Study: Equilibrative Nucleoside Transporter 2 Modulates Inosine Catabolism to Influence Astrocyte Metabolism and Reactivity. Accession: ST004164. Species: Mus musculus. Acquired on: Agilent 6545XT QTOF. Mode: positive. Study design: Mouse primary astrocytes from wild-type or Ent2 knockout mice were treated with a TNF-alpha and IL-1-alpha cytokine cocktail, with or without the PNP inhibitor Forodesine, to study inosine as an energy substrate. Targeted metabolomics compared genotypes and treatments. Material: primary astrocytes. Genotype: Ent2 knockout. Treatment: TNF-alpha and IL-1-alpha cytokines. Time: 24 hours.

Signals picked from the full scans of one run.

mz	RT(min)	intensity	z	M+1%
96.080	1.28	6.2e2	-	-
168.103	1.28	5.9e2	-	-
210.149	1.28	4.9e2	-	-
131.082	1.28	4.7e2	-	-
141.091	1.28	4.5e2	-	-
184.132	1.28	4.2e2	-	-
291.146	1.28	3.8e2	-	-
236.164	1.28	3.5e2	-	-
153.138	1.29	1.6e3	-	-
415.254	1.29	1.5e3	-	-
740.462	1.29	1.2e3	-	-
130.086	1.29	1.2e3	-	-
297.137	1.29	1.1e3	-	-
249.135	1.29	1.1e3	-	-
96.045	1.29	1.1e3	-	-
418.246	1.29	1.0e3	-	-
95.060	1.29	1.0e3	-	-
197.074	1.29	9.3e2	-	-
114.092	1.29	9.3e2	-	-
209.165	1.29	9.2e2	-	-
93.011	1.29	8.3e2	-	-
87.044	1.29	8.3e2	-	-
226.144	1.29	7.3e2	-	-
112.076	1.29	6.7e2	-	-
55.054	1.29	6.0e2	-	-
295.155	1.29	5.9e2	-	-
197.128	1.29	5.9e2	-	-
171.988	1.29	5.4e2	-	-
251.128	1.29	4.2e2	-	-
343.295	1.29	1.6e3	-	-
226.929	1.29	1.6e3	-	-
461.043	1.29	1.5e3	1	25
60.056	1.29	1.5e3	-	-
168.065	1.29	1.3e3	-	-
336.974	1.29	1.3e3	-	-
98.060	1.29	1.2e3	-	-
85.040	1.29	1.2e3	-	-
148.043	1.29	1.1e3	-	-
78.034	1.29	1.1e3	-	-
340.259	1.29	1.0e3	-	-
131.027	1.29	8.1e2	-	-
53.039	1.29	8.0e2	-	-
127.086	1.29	7.8e2	-	-
169.133	1.29	7.6e2	-	-
196.061	1.29	5.5e2	-	-
100.952	1.29	5.3e2	-	-
237.136	1.29	5.1e2	-	-
483.024	1.29	4.9e2	-	-
98.006	1.29	4.2e2	-	-
114.056	1.30	1.6e3	-	-
163.043	1.30	1.5e3	-	-
90.012	1.30	1.3e3	-	-
171.149	1.30	9.6e2	-	-
145.032	1.30	9.6e2	-	-
299.985	1.30	8.8e2	-	-
113.071	1.30	8.5e2	-	-
475.324	1.30	6.5e2	-	-
182.190	1.31	6.6e2	-	-
272.975	1.31	6.3e2	-	-
444.117	1.31	5.9e2	-	-
76.009	1.31	4.6e2	-	-
250.989	1.32	5.0e2	-	-
140.937	1.32	4.5e2	-	-
124.025	1.32	4.3e2	-	-
118.122	1.32	3.2e2	-	-
199.054	1.33	1.3e3	-	-
168.011	1.33	9.8e2	-	-
267.145	1.33	9.8e2	-	-
285.097	1.33	8.5e2	-	-
138.938	1.33	8.4e2	-	-
100.040	1.33	6.9e2	-	-
108.988	1.33	6.9e2	-	-
105.954	1.33	4.8e2	-	-
272.196	1.33	3.7e2	-	-
415.212	1.33	2.3e2	-	-
282.191	1.34	8.1e2	-	-
316.284	1.34	4.1e2	-	-
184.144	1.34	3.3e2	-	-
160.901	1.34	7.9e2	-	-
132.065	1.34	7.7e2	-	-
109.076	1.34	6.2e2	-	-
153.091	1.34	4.3e2	-	-
213.104	1.34	4.0e2	-	-
78.956	1.34	3.0e2	-	-
206.102	1.35	5.0e2	-	-
115.076	1.35	4.4e2	-	-
123.117	1.35	3.8e2	-	-
496.804	1.35	3.0e2	-	-
650.394	1.36	1.6e3	2	76
672.407	1.36	1.4e3	2	73
694.420	1.36	1.4e3	2	66
540.329	1.36	1.2e3	2	54
518.316	1.36	8.5e2	2	55
738.947	1.36	4.5e2	-	-
146.081	1.36	4.4e2	-	-
179.106	1.36	2.6e2	-	-
212.126	1.36	2.5e2	-	-
562.342	1.37	1.6e3	2	62
313.186	1.37	3.4e2	-	-
227.165	1.38	1.5e3	-	-
